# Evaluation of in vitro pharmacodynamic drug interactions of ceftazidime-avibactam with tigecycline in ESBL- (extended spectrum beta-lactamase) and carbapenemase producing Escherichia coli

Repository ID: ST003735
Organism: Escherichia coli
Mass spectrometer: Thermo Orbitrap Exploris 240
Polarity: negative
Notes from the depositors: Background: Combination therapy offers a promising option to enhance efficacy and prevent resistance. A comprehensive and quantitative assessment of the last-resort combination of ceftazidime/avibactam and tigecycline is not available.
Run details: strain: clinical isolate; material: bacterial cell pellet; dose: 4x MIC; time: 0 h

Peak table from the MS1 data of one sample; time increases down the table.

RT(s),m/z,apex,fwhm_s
623,61.018,2.0e6,6
624,237.062,1.4e5,25
625,132.868,2.5e5,3
625,141.014,8.1e4,14
626,83.025,3.4e5,9
626,116.973,1.1e5,47
626,170.833,7.6e4,3
627,136.863,7.7e4,36
628,155.002,3.6e5,4
630,131.035,1.5e5,7
630,259.130,8.7e4,6
630,256.131,1.1e5,7
632,155.002,3.7e5,4
632,65.015,2.2e5,86
632,179.038,1.4e5,16
635,155.002,3.9e5,5
636,141.014,7.3e4,13
636,61.018,2.0e6,12
637,132.868,2.4e5,11
640,73.030,4.0e5,12
640,155.002,4.0e5,7
640,60.017,8.5e4,4
640,89.024,3.3e5,30
641,142.020,3.0e5,22
642,73.030,4.0e5,3
643,61.018,2.0e6,10
646,73.030,3.9e5,7
646,131.035,2.1e5,3
648,134.895,3.4e5,18
648,83.025,3.0e5,4
648,61.018,1.9e6,3
648,155.002,4.1e5,4
648,131.035,2.5e5,3
649,330.061,7.4e4,8
649,61.018,2.0e6,8
650,89.024,3.2e5,12
653,131.035,3.1e5,8
654,83.025,3.0e5,5
654,134.895,3.5e5,7
656,61.018,2.0e6,5
